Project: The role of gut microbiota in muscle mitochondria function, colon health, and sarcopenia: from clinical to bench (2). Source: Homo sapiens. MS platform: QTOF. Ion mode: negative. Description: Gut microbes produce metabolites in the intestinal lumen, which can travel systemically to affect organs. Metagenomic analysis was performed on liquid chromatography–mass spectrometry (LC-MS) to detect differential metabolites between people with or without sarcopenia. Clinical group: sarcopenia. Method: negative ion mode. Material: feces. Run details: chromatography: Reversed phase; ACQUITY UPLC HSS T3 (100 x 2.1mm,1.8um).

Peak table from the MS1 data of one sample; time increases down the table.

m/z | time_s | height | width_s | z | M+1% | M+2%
605.885 | 20 | 2.5e2 | 5 | - | - | -
628.871 | 26 | 3.0e2 | 26 | - | - | -
112.898 | 31 | 2.3e2 | 3 | - | - | -
155.977 | 32 | 3.2e2 | 10 | - | - | -
299.906 | 35 | 4.3e2 | 17 | - | - | -
318.051 | 41 | 9.4e2 | 1 | - | - | -
463.007 | 41 | 7.8e2 | 3 | - | - | -
162.940 | 41 | 6.3e2 | 2 | - | - | -
130.943 | 41 | 5.3e2 | 2 | - | - | -
287.110 | 42 | 7.6e2 | 4 | - | - | -
246.049 | 42 | 7.1e2 | 3 | - | - | -
284.030 | 42 | 4.8e2 | 5 | - | - | -
402.999 | 42 | 1.0e3 | 2 | - | - | -
614.925 | 42 | 8.3e2 | 2 | - | - | -
305.022 | 42 | 7.4e2 | 3 | - | - | -
338.969 | 42 | 5.8e2 | 2 | - | - | -
173.104 | 42 | 5.8e2 | 3 | - | - | -
423.054 | 42 | 3.8e2 | 2 | - | - | -
576.958 | 42 | 3.6e2 | 2 | - | - | -
381.005 | 43 | 1.2e3 | 5 | - | - | -
494.955 | 43 | 1.1e3 | 3 | - | - | -
532.923 | 43 | 1.1e3 | 2 | - | - | -
500.976 | 43 | 7.9e2 | 2 | - | - | -
436.946 | 43 | 6.6e2 | 2 | - | - | -
630.900 | 43 | 6.5e2 | 2 | - | - | -
496.954 | 43 | 4.4e2 | 2 | - | - | -
548.896 | 43 | 4.4e2 | 2 | - | - | -
98.957 | 43 | 1.2e3 | 2 | - | - | -
330.869 | 43 | 1.2e3 | 2 | - | - | -
216.919 | 43 | 9.8e2 | 2 | - | - | -
298.924 | 43 | 6.9e2 | 2 | - | - | -
412.873 | 43 | 6.3e2 | 2 | - | - | -
232.892 | 43 | 5.7e2 | 2 | - | - | -
194.936 | 43 | 5.6e2 | 2 | - | - | -
154.062 | 44 | 7.3e2 | 10 | - | - | -
267.962 | 44 | 6.7e2 | 2 | - | - | -
178.953 | 44 | 5.9e2 | 4 | - | - | -
301.000 | 44 | 4.7e2 | 2 | - | - | -
230.051 | 44 | 7.5e2 | 3 | - | - | -
169.986 | 44 | 6.8e2 | 3 | - | - | -
118.969 | 44 | 6.1e2 | 6 | - | - | -
307.150 | 44 | 5.7e2 | 5 | - | - | -
253.057 | 44 | 5.2e2 | 3 | - | - | -
154.013 | 44 | 3.9e2 | 3 | - | - | -
227.063 | 44 | 3.6e2 | 4 | - | - | -
178.978 | 45 | 7.0e2 | 2 | - | - | -
299.098 | 45 | 6.3e2 | 6 | - | - | -
175.072 | 45 | 5.2e2 | 3 | - | - | -
134.944 | 45 | 4.9e2 | 5 | - | - | -
214.021 | 45 | 4.6e2 | 2 | - | - | -
257.934 | 45 | 1.2e3 | 2 | - | - | -
305.088 | 45 | 1.2e3 | 2 | - | - | -
275.077 | 45 | 1.1e3 | 2 | - | - | -
241.961 | 45 | 9.0e2 | 2 | - | - | -
331.054 | 45 | 8.1e2 | 2 | - | - | -
219.977 | 45 | 7.3e2 | 2 | - | - | -
197.012 | 45 | 5.6e2 | 2 | - | - | -
244.016 | 45 | 5.3e2 | 2 | - | - | -
203.057 | 45 | 4.3e2 | 3 | - | - | -
390.992 | 45 | 4.2e2 | 2 | - | - | -
231.051 | 45 | 4.1e2 | 2 | - | - | -
269.087 | 46 | 8.7e2 | 6 | - | - | -
371.119 | 46 | 8.3e2 | 2 | - | - | -
239.077 | 46 | 8.2e2 | 5 | - | - | -
119.056 | 46 | 4.6e2 | 4 | - | - | -
289.034 | 46 | 1.1e3 | 2 | - | - | -
273.059 | 46 | 9.7e2 | 3 | - | - | -
170.044 | 46 | 8.5e2 | 4 | - | - | -
216.058 | 46 | 5.6e2 | 3 | - | - | -
186.001 | 46 | 3.8e2 | 4 | - | - | -
267.106 | 46 | 3.6e2 | 3 | - | - | -
173.014 | 46 | 3.0e2 | 3 | - | - | -
283.081 | 47 | 1.0e3 | 3 | - | - | -
320.997 | 47 | 9.8e2 | 2 | - | - | -
363.981 | 47 | 7.2e2 | 4 | - | - | -
218.040 | 47 | 6.8e2 | 3 | - | - | -
379.955 | 47 | 6.7e2 | 3 | - | - | -
186.017 | 47 | 6.0e2 | 2 | - | - | -
272.066 | 47 | 5.6e2 | 2 | - | - | -
305.023 | 47 | 3.7e2 | 2 | - | - | -
418.973 | 47 | 1.1e3 | 2 | - | - | -
630.900 | 47 | 8.1e2 | 2 | - | - | -
223.020 | 47 | 6.8e2 | 2 | - | - | -
381.058 | 47 | 3.4e2 | 2 | - | - | -
212.033 | 48 | 7.7e2 | 2 | - | - | -
95.015 | 48 | 7.0e2 | 5 | - | - | -
214.048 | 48 | 6.0e2 | 2 | - | - | -
198.076 | 48 | 5.0e2 | 2 | - | - | -
168.991 | 48 | 3.7e2 | 2 | - | - | -
153.017 | 48 | 3.4e2 | 2 | - | - | -
355.103 | 48 | 2.9e2 | 2 | - | - | -
181.072 | 48 | 9.7e2 | 4 | - | - | -
196.060 | 48 | 6.1e2 | 2 | - | - | -
223.138 | 48 | 5.3e2 | 2 | - | - | -
242.113 | 48 | 3.3e2 | 2 | - | - | -
127.040 | 49 | 1.0e3 | 5 | - | - | -
253.092 | 49 | 1.0e3 | 3 | - | - | -
317.146 | 49 | 1.0e3 | 9 | - | - | -
244.167 | 49 | 8.1e2 | 2 | - | - | -
97.030 | 49 | 7.5e2 | 6 | - | - | -
100.040 | 49 | 7.0e2 | 7 | - | - | -
257.124 | 49 | 6.9e2 | 2 | - | - | -
247.129 | 49 | 6.1e2 | 3 | - | - | -
57.035 | 49 | 5.4e2 | 8 | - | - | -
225.098 | 49 | 4.4e2 | 3 | - | - | -
981.016 | 49 | 3.7e2 | 3 | - | - | -
313.114 | 49 | 3.2e2 | 4 | - | - | -
187.109 | 49 | 1.2e3 | 4 | - | - | -
295.103 | 49 | 1.1e3 | 4 | - | - | -
99.009 | 49 | 8.5e2 | 4 | - | - | -
190.072 | 49 | 7.2e2 | 4 | - | - | -
186.046 | 49 | 6.9e2 | 2 | - | - | -
223.082 | 49 | 6.0e2 | 3 | - | - | -
171.077 | 49 | 5.2e2 | 3 | - | - | -
360.140 | 49 | 4.5e2 | 3 | - | - | -
304.104 | 49 | 4.2e2 | 3 | - | - | -
274.102 | 50 | 1.2e3 | 4 | - | - | -
398.130 | 50 | 1.2e3 | 2 | - | - | -
163.061 | 50 | 1.2e3 | 4 | - | - | -
424.145 | 50 | 1.1e3 | 2 | - | - | -
299.135 | 50 | 1.1e3 | 3 | - | - | -
231.098 | 50 | 9.5e2 | 3 | - | - | -
470.150 | 50 | 9.3e2 | 2 | - | - | -
395.081 | 50 | 8.6e2 | 3 | - | - | -
401.129 | 50 | 8.5e2 | 1 | - | - | -
428.139 | 50 | 8.4e2 | 2 | - | - | -
176.057 | 50 | 8.4e2 | 3 | - | - | -
311.098 | 50 | 7.8e2 | 5 | - | - | -
275.124 | 50 | 7.5e2 | 3 | - | - | -
201.088 | 50 | 7.1e2 | 2 | - | - | -
164.986 | 50 | 7.1e2 | 3 | - | - | -
461.148 | 50 | 6.7e2 | 2 | - | - | -
357.101 | 50 | 6.7e2 | 2 | - | - | -
412.144 | 50 | 6.7e2 | 3 | - | - | -
442.155 | 50 | 5.8e2 | 3 | - | - | -
433.180 | 50 | 5.7e2 | 2 | - | - | -
484.165 | 50 | 5.6e2 | 3 | - | - | -
296.134 | 50 | 5.3e2 | 2 | - | - | -
84.046 | 50 | 5.3e2 | 3 | - | - | -
369.101 | 50 | 5.1e2 | 2 | - | - | -
488.160 | 50 | 4.5e2 | 2 | - | - | -
440.142 | 50 | 4.3e2 | 3 | - | - | -
329.143 | 50 | 3.9e2 | 2 | - | - | -
156.067 | 50 | 3.2e2 | 4 | - | - | -
209.067 | 50 | 1.2e3 | 8 | - | - | -
130.051 | 50 | 1.2e3 | 4 | - | - | -
256.092 | 50 | 1.1e3 | 3 | - | - | -
413.129 | 50 | 1.0e3 | 3 | 1 | 30 | -
175.025 | 50 | 9.9e2 | 4 | - | - | -
93.046 | 50 | 9.1e2 | 3 | - | - | -
305.135 | 50 | 9.0e2 | 4 | - | - | -
431.139 | 50 | 8.7e2 | 3 | - | - | -
503.159 | 50 | 8.5e2 | 3 | - | - | -
373.163 | 50 | 8.0e2 | 2 | - | - | -
267.071 | 50 | 7.7e2 | 5 | - | - | -
377.086 | 50 | 7.0e2 | 2 | - | - | -
533.171 | 50 | 6.8e2 | 2 | - | - | -
429.125 | 50 | 6.7e2 | 2 | - | - | -
440.177 | 50 | 6.2e2 | 2 | - | - | -
425.132 | 50 | 6.2e2 | 4 | - | - | -
380.120 | 50 | 6.1e2 | 2 | - | - | -
220.082 | 50 | 6.1e2 | 3 | - | - | -
457.154 | 50 | 5.8e2 | 3 | - | - | -
471.135 | 50 | 5.7e2 | 3 | - | - | -
203.103 | 50 | 5.5e2 | 4 | - | - | -
288.119 | 50 | 5.5e2 | 2 | - | - | -
427.146 | 50 | 5.5e2 | 2 | - | - | -
216.088 | 50 | 5.5e2 | 3 | - | - | -
262.092 | 50 | 5.5e2 | 3 | - | - | -
137.034 | 50 | 5.4e2 | 2 | - | - | -
195.051 | 50 | 5.2e2 | 2 | - | - | -
308.099 | 50 | 5.1e2 | 3 | - | - | -
459.135 | 50 | 4.8e2 | 2 | - | - | -
466.161 | 50 | 4.6e2 | 2 | - | - | -
307.065 | 50 | 4.5e2 | 3 | - | - | -
332.146 | 50 | 4.5e2 | 2 | - | - | -
81.035 | 50 | 4.5e2 | 4 | - | - | -
350.112 | 50 | 4.4e2 | 2 | - | - | -
280.103 | 50 | 4.1e2 | 3 | - | - | -
137.024 | 50 | 3.6e2 | 5 | - | - | -
496.170 | 50 | 3.6e2 | 2 | - | - | -
647.201 | 50 | 3.4e2 | 2 | - | - | -
482.152 | 50 | 3.2e2 | 2 | - | - | -
194.998 | 50 | 2.6e2 | 3 | - | - | -
265.092 | 51 | 1.1e3 | 3 | - | - | -
230.067 | 51 | 1.1e3 | 4 | - | - | -
103.004 | 51 | 1.1e3 | 3 | - | - | -
485.150 | 51 | 1.1e3 | 3 | 1 | 34 | -
317.091 | 51 | 1.0e3 | 3 | - | - | -
291.072 | 51 | 9.7e2 | 4 | - | - | -
436.155 | 51 | 9.6e2 | 2 | - | - | -
303.071 | 51 | 8.5e2 | 4 | - | - | -
237.061 | 51 | 8.2e2 | 3 | - | - | -
206.049 | 51 | 8.0e2 | 2 | - | - | -
319.064 | 51 | 7.7e2 | 4 | - | - | -
218.067 | 51 | 7.1e2 | 3 | - | - | -
347.099 | 51 | 6.7e2 | 4 | - | - | -
291.091 | 51 | 6.6e2 | 5 | - | - | -
235.045 | 51 | 6.3e2 | 3 | - | - | -
299.054 | 51 | 6.3e2 | 4 | - | - | -
